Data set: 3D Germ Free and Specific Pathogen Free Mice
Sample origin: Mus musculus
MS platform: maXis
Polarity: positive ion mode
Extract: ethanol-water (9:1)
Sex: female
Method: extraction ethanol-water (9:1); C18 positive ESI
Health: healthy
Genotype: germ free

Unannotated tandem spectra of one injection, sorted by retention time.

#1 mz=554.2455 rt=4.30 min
117.0778 / 0.142
140.0685 / 0.118
147.1135 / 0.109
150.0587 / 0.114
191.1431 / 0.127
201.0883 / 0.131
259.1153 / 0.114
260.1306 / 0.124
265.2045 / 0.129
268.1617 / 0.140
271.1451 / 0.114
465.2112 / 0.118
496.2188 / 0.133
500.2298 / 0.133
536.2386 / 0.240
537.2451 / 0.308
539.2712 / 0.111
554.2420 / 1.000

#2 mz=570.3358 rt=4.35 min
125.0039 / 0.129
167.0919 / 0.137
184.0758 / 1.000
185.1153 / 0.188
244.1022 / 0.131
245.1189 / 0.129
258.1148 / 0.171
316.0546 / 0.129
363.1605 / 0.142
501.4554 / 0.167
533.2044 / 0.129
534.1959 / 0.256
535.1979 / 0.219
552.2067 / 0.190
552.3223 / 0.177
553.2027 / 0.262
554.2076 / 0.210
554.2505 / 0.290

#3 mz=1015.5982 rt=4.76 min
249.1749 / 0.111
330.2035 / 0.115
337.3102 / 0.111
338.2491 / 0.113
462.2640 / 1.000
462.3242 / 0.132
463.2664 / 0.309
464.2771 / 0.159
480.2761 / 0.864
481.2814 / 0.186
482.2868 / 0.154
498.2885 / 0.902
499.2929 / 0.146
516.2982 / 0.428
517.3043 / 0.163
520.3295 / 0.125
554.2421 / 0.123
951.1988 / 0.115

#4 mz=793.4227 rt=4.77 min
258.1178 / 0.143
337.2504 / 0.281
379.0240 / 0.149
462.2653 / 1.000
463.2659 / 0.434
464.2727 / 0.185
465.2967 / 0.227
480.2753 / 0.459
481.2812 / 0.396
498.2861 / 0.505
499.2881 / 0.330
500.2925 / 0.205
516.2961 / 0.604
517.3014 / 0.490
533.3248 / 0.192
538.2789 / 0.735
539.2780 / 0.167
560.2527 / 0.185

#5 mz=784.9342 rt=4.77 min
337.2508 / 0.167
343.0847 / 0.153
372.9072 / 0.157
426.7175 / 0.132
462.2662 / 0.408
463.2693 / 0.328
464.2821 / 0.134
480.2794 / 0.448
481.2788 / 0.249
497.3106 / 0.142
498.2849 / 0.402
499.2885 / 0.201
500.2895 / 0.167
516.2971 / 0.312
517.3104 / 0.182
538.2844 / 1.000
539.2836 / 0.376
540.2848 / 0.182

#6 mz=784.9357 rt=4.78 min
139.0799 / 0.100
165.0708 / 0.105
337.2489 / 0.154
338.2602 / 0.100
366.1744 / 0.130
429.8482 / 0.108
462.2690 / 0.460
463.2647 / 0.354
474.2410 / 0.113
476.2127 / 0.103
480.2743 / 0.313
481.2767 / 0.167
498.2885 / 0.271
499.2890 / 0.218
516.3085 / 0.181
538.2811 / 1.000
539.2840 / 0.281
540.2746 / 0.217

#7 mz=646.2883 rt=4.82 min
84.0897 / 0.131
93.0772 / 0.131
159.0913 / 0.152
184.0792 / 0.215
188.1512 / 0.156
200.1649 / 0.136
229.1188 / 0.131
238.1636 / 0.131
296.9240 / 0.145
333.1323 / 0.147
343.1659 / 0.166
464.2696 / 0.154
481.1577 / 0.188
554.2477 / 1.000
555.2429 / 0.170
556.2441 / 0.238
560.3022 / 0.156
562.2596 / 0.154

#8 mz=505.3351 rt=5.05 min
113.1118 / 0.162
121.1036 / 0.150
131.0034 / 0.157
149.1384 / 0.150
176.0793 / 0.167
185.1073 / 0.179
200.0919 / 0.155
207.0285 / 0.212
211.1155 / 0.155
212.9883 / 0.181
220.2552 / 0.177
339.1385 / 0.160
339.2191 / 0.167
348.1739 / 0.153
456.0816 / 0.153
503.3181 / 0.177
503.3806 / 0.169
505.3359 / 1.000

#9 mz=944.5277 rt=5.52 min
141.0258 / 0.429
141.1125 / 0.167
147.0676 / 0.271
148.8374 / 0.171
189.1668 / 0.202
191.0112 / 0.149
205.1677 / 0.158
305.0867 / 0.189
315.2701 / 0.220
377.3192 / 0.151
423.3606 / 0.709
424.3663 / 0.184
441.3676 / 1.000
481.1923 / 0.156
591.2922 / 0.253
635.4276 / 0.147
649.2693 / 0.158
789.0316 / 0.153

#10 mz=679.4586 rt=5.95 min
159.1063 / 0.112
186.0956 / 0.120
209.1157 / 0.114
258.0892 / 0.125
260.0953 / 0.116
268.9142 / 0.129
281.1368 / 0.106
337.1351 / 0.131
351.0205 / 0.131
394.8634 / 0.129
407.0228 / 0.110
445.1567 / 0.114
455.2764 / 0.131
456.4549 / 0.104
505.8673 / 0.151
566.7841 / 0.114
615.9396 / 0.116
679.4591 / 1.000

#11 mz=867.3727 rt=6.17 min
149.0850 / 0.054
212.9215 / 0.055
359.2129 / 0.043
363.7367 / 0.047
384.7812 / 0.050
407.2757 / 0.043
427.0547 / 0.050
437.2022 / 0.122
439.2130 / 0.051
453.1680 / 1.000
454.1666 / 0.399
455.1658 / 0.191
456.1743 / 0.066
507.2679 / 0.048
530.1703 / 0.050
545.0293 / 0.051
632.3077 / 0.044
752.1285 / 0.048

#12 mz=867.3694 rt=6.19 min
171.0982 / 0.030
181.1049 / 0.026
328.0003 / 0.028
357.3014 / 0.028
359.6951 / 0.027
397.0309 / 0.031
421.0781 / 0.037
437.1880 / 0.105
438.1963 / 0.035
452.9410 / 0.031
453.1652 / 1.000
454.1695 / 0.247
455.1706 / 0.106
455.2474 / 0.028
456.1686 / 0.059
457.1660 / 0.039
485.0943 / 0.027
668.5260 / 0.029

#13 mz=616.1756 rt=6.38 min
145.0737 / 0.009
145.1144 / 0.008
217.0394 / 0.010
335.2136 / 0.015
371.2201 / 0.009
498.1448 / 0.033
499.1472 / 0.020
543.0258 / 0.009
555.1678 / 0.020
556.1686 / 0.013
557.1619 / 0.286
557.7245 / 0.009
558.1651 / 0.102
559.1619 / 0.025
598.1969 / 0.009
600.1562 / 0.010
614.1766 / 0.062
616.1750 / 1.000

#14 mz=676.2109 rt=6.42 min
283.0197 / 0.056
414.7955 / 0.063
473.1767 / 0.050
477.2891 / 0.061
485.7862 / 0.062
521.1426 / 0.109
522.1380 / 0.092
539.1537 / 0.069
595.1624 / 0.054
614.1874 / 0.056
616.1737 / 1.000
616.3540 / 0.054
617.1835 / 0.304
618.1792 / 0.149
638.1515 / 0.057
656.1686 / 0.065
657.1638 / 0.088
658.1708 / 0.075

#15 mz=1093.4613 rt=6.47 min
104.1111 / 0.054
305.9833 / 0.050
441.2816 / 0.053
478.2936 / 0.127
519.5637 / 0.050
520.3470 / 0.088
542.3166 / 0.062
545.7114 / 0.056
614.1823 / 0.122
615.1880 / 0.062
616.1755 / 1.000
617.1805 / 0.289
617.2673 / 0.072
618.1918 / 0.089
635.2038 / 0.106
665.3433 / 0.057
1091.4629 / 0.049
1093.4640 / 0.100

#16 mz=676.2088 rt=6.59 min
104.1131 / 0.087
214.9914 / 0.058
259.0446 / 0.058
342.0801 / 0.062
346.0734 / 0.062
356.0997 / 0.052
437.1971 / 0.052
555.1829 / 0.089
557.1615 / 0.066
594.1818 / 0.053
615.1811 / 0.058
616.1774 / 1.000
617.1138 / 0.055
617.1796 / 0.681
617.2841 / 0.053
618.1740 / 0.166
633.1656 / 0.116
656.1641 / 0.120

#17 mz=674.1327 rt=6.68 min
95.0898 / 0.123
104.1129 / 0.107
228.1207 / 0.101
323.1971 / 0.103
355.1868 / 0.163
363.2471 / 0.114
374.2401 / 0.103
379.2440 / 0.131
534.2783 / 0.109
557.1594 / 0.177
592.1937 / 0.095
594.1685 / 0.172
595.1671 / 0.115
614.1731 / 0.123
615.3663 / 0.103
616.1729 / 1.000
617.1776 / 0.578
618.1766 / 0.202

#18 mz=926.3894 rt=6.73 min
104.1090 / 0.068
184.0793 / 0.082
185.0421 / 0.095
197.0552 / 0.065
530.3251 / 0.063
568.3377 / 0.133
614.1682 / 0.085
614.2072 / 0.064
614.2776 / 0.075
615.1762 / 0.085
616.1772 / 1.000
617.1761 / 0.406
619.1845 / 0.064
634.1926 / 0.071
653.3071 / 0.067
915.4130 / 0.063
922.0108 / 0.236
923.0111 / 0.203

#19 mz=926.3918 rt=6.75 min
391.2373 / 0.061
421.3469 / 0.064
476.2742 / 0.135
540.7858 / 0.066
592.3412 / 0.067
605.1774 / 0.060
608.3453 / 0.063
614.1732 / 0.179
615.1793 / 0.069
616.1738 / 1.000
616.2644 / 0.079
617.1761 / 0.442
618.1733 / 0.141
619.1758 / 0.062
619.2141 / 0.076
922.0024 / 0.268
923.0076 / 0.216
923.5441 / 0.079

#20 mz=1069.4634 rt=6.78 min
104.1196 / 0.077
105.1174 / 0.070
453.3852 / 0.069
496.3437 / 0.071
505.6168 / 0.086
518.3127 / 0.155
519.3126 / 0.071
535.3361 / 0.064
553.2504 / 0.083
605.2365 / 0.072
614.1831 / 0.141
615.1909 / 0.068
616.1748 / 1.000
617.1796 / 0.318
618.1839 / 0.064
620.4667 / 0.075
968.2134 / 0.068
1069.4617 / 0.115

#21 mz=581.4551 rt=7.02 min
131.0899 / 0.095
133.1102 / 0.099
151.1502 / 0.104
171.0671 / 0.102
184.0741 / 1.000
187.0460 / 0.109
190.9207 / 0.100
195.1210 / 0.085
215.1782 / 0.090
227.1819 / 0.089
243.2087 / 0.092
261.2219 / 0.104
265.1626 / 0.107
303.2289 / 0.095
315.1931 / 0.094
321.1782 / 0.089
336.1870 / 0.087
463.2712 / 0.109

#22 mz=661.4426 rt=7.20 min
153.1899 / 0.096
184.0720 / 0.240
184.1001 / 0.108
272.0063 / 0.096
282.0872 / 0.105
317.2085 / 0.764
318.2107 / 0.150
349.2154 / 0.416
365.1358 / 1.000
365.2086 / 0.348
365.2774 / 0.168
367.2237 / 0.528
368.2286 / 0.219
383.2186 / 0.099
435.1765 / 0.104
583.0022 / 0.096
617.1777 / 0.221
661.4427 / 0.096

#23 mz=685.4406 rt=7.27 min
184.0774 / 0.127
317.2063 / 0.136
336.1433 / 0.119
341.2121 / 0.418
343.2226 / 0.222
344.2152 / 0.186
349.2114 / 0.148
363.1919 / 0.172
364.2600 / 0.129
365.1339 / 1.000
365.2059 / 0.860
366.2061 / 0.231
367.2226 / 0.625
368.2735 / 0.157
370.1642 / 0.133
387.1864 / 0.165
395.2627 / 0.121
477.2286 / 0.125

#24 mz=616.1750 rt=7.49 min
149.1359 / 0.113
184.0755 / 0.243
187.0024 / 0.113
201.1334 / 0.128
243.0505 / 0.117
275.1498 / 0.112
301.1393 / 0.208
319.2240 / 0.113
337.1098 / 0.172
341.2023 / 0.106
487.2617 / 0.119
557.0002 / 0.117
557.1600 / 0.420
558.1613 / 0.194
563.2639 / 0.113
601.1479 / 0.119
614.1769 / 0.179
616.1740 / 1.000

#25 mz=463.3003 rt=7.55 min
112.0531 / 0.150
123.1243 / 0.216
141.1032 / 0.148
167.0791 / 0.114
176.9296 / 0.134
178.1453 / 0.144
180.1513 / 0.169
197.1923 / 0.166
223.1022 / 0.130
263.1176 / 0.139
263.2337 / 0.116
284.0006 / 0.112
307.1563 / 0.121
323.3585 / 0.144
331.2123 / 0.121
341.3053 / 0.112
345.2460 / 0.144
463.3015 / 1.000

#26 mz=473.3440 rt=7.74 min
109.1060 / 0.081
124.9928 / 0.081
134.1087 / 0.087
140.0739 / 0.111
153.0494 / 0.090
153.1336 / 0.087
154.9220 / 0.093
181.9297 / 0.093
184.0809 / 0.077
190.0948 / 0.085
227.0174 / 0.085
279.1373 / 0.090
292.1854 / 0.093
293.0627 / 0.079
325.3166 / 0.111
345.2310 / 0.118
393.7108 / 0.099
473.3481 / 1.000

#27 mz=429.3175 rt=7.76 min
83.0957 / 0.072
86.1056 / 0.071
109.1351 / 0.075
111.0915 / 0.071
151.1526 / 0.077
165.0972 / 0.156
171.1243 / 0.070
180.1940 / 0.064
189.1286 / 0.074
201.0433 / 0.060
234.0403 / 0.064
324.3227 / 0.181
325.2916 / 0.068
343.2231 / 0.073
370.1792 / 0.066
410.2054 / 0.071
427.2025 / 0.069
429.3188 / 1.000

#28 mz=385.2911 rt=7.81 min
95.0913 / 0.082
101.0573 / 0.044
108.0931 / 0.047
113.0512 / 0.043
146.1026 / 0.062
152.0679 / 0.046
161.0856 / 0.043
170.1557 / 0.045
173.1008 / 0.042
176.1161 / 0.044
205.1279 / 0.047
237.7986 / 0.051
259.1664 / 0.045
324.3262 / 0.215
324.3779 / 0.043
325.3307 / 0.112
372.8497 / 0.046
385.2921 / 1.000

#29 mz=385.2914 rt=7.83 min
95.0938 / 0.101
121.9757 / 0.090
133.9845 / 0.089
152.9737 / 0.082
153.1582 / 0.104
179.1921 / 0.078
189.1587 / 0.095
191.1459 / 0.092
219.2002 / 0.082
229.1399 / 0.079
248.0811 / 0.071
323.0547 / 0.103
324.3269 / 0.437
325.3330 / 0.195
327.0686 / 0.071
328.0796 / 0.096
383.2697 / 0.171
385.2926 / 1.000

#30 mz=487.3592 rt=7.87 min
140.0709 / 0.078
242.8895 / 0.069
244.0216 / 0.091
265.1334 / 0.110
269.1066 / 0.097
271.0471 / 0.079
274.8368 / 0.066
291.2349 / 0.073
305.2520 / 0.073
319.3391 / 0.076
347.2248 / 0.092
364.2448 / 0.066
369.2114 / 0.106
380.8531 / 0.066
416.1774 / 0.103
419.1795 / 0.117
485.3353 / 0.078
487.3597 / 1.000
